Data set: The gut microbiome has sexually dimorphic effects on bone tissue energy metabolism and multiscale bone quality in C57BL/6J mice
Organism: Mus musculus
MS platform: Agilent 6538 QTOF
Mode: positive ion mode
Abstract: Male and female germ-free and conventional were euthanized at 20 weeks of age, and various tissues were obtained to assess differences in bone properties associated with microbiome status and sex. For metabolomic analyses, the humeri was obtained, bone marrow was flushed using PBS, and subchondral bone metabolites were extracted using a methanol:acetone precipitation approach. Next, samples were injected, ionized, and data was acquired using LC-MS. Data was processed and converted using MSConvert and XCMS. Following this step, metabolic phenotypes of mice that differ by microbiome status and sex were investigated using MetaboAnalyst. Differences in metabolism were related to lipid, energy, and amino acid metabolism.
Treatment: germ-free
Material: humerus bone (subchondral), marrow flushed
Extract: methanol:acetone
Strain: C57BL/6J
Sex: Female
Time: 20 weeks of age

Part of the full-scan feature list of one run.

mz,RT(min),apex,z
124.082,0.18,6.6e4,-
100.109,0.18,3.0e4,-
294.932,0.18,1.3e4,-
102.169,0.18,8.9e3,-
362.917,0.18,7.8e3,-
103.952,0.21,9.2e4,-
150.123,0.21,2.0e4,1
103.127,0.23,1.9e4,-
162.123,0.23,1.0e4,-
158.959,0.25,2.0e4,-
162.992,0.25,9.1e3,-
136.110,0.27,4.4e4,-
135.001,0.27,1.2e4,-
148.110,0.27,7.6e3,-
122.095,0.30,1.6e5,-
105.951,0.30,4.1e4,-
226.948,0.30,3.3e4,-
102.127,0.32,2.3e5,-
123.088,0.32,9.0e4,-
137.110,0.32,8.9e3,-
362.924,0.32,7.3e3,-
138.101,0.36,9.1e3,-
108.077,0.46,9.5e3,-
217.097,0.50,8.2e3,-
261.128,0.52,8.4e3,-
132.984,0.68,8.0e3,-
212.140,0.73,7.7e3,-
659.281,0.84,4.3e4,1
553.251,0.84,1.6e4,-
710.384,0.84,1.2e4,1
425.281,0.84,1.1e4,-
682.358,0.86,2.3e4,1
419.179,0.86,1.5e4,-
365.107,0.86,8.7e3,-
398.235,0.89,4.2e4,-
433.251,0.89,2.1e4,-
343.216,0.89,2.0e4,-
565.324,0.91,1.0e5,-
332.325,0.91,1.6e4,-
667.360,0.91,7.1e3,-
460.262,0.98,8.6e5,1
581.354,1.00,3.1e6,1
537.333,1.00,2.2e6,1
560.407,1.00,1.4e6,1
493.306,1.00,1.3e6,1
648.459,1.00,1.3e6,1
576.401,1.00,8.7e5,1
415.208,1.00,7.8e5,1
516.380,1.00,7.3e5,1
851.391,1.00,6.9e5,1
605.438,1.00,6.0e5,1
449.279,1.00,4.8e5,1
532.379,1.00,4.7e5,1
472.353,1.00,3.6e5,1
119.082,1.00,2.0e5,-
639.395,1.00,2.0e5,-
488.352,1.00,1.6e5,-
595.374,1.00,1.5e5,-
405.255,1.00,1.5e5,-
230.245,1.00,1.2e5,-
103.952,1.00,1.2e5,-
597.328,1.00,9.9e4,-
551.346,1.00,9.6e4,-
662.473,1.00,8.8e4,-
618.446,1.00,8.6e4,-
553.308,1.00,5.2e4,-
625.385,1.02,3.2e6,1
437.183,1.02,1.3e6,1
245.133,1.02,1.3e6,1
620.428,1.02,1.2e6,1
683.421,1.02,1.7e5,1
641.358,1.02,1.4e5,-
727.449,1.02,9.4e4,-
634.445,1.02,7.0e4,-
669.410,1.05,2.1e6,1
664.453,1.05,1.0e6,1
289.155,1.05,8.5e5,1
122.095,1.07,3.7e5,-
685.386,1.07,1.8e5,1
488.290,1.07,1.1e5,1
720.515,1.07,1.0e5,-
544.411,1.07,2.5e4,-
453.164,1.09,6.4e4,-
273.126,1.09,4.2e4,-
713.437,1.11,8.3e5,1
102.127,1.11,3.7e5,1
312.230,1.11,1.7e5,-
722.495,1.11,5.1e4,-
764.539,1.11,4.4e4,-
267.175,1.11,3.2e4,-
313.239,1.11,2.9e4,-
708.476,1.14,5.1e5,1
729.410,1.14,1.6e5,1
231.117,1.14,4.1e4,-
560.407,1.18,7.3e5,1
574.424,1.18,2.7e4,-
688.513,1.18,2.3e4,-
628.336,1.20,2.4e4,-
766.521,1.23,2.7e4,-
243.117,1.25,1.1e5,-
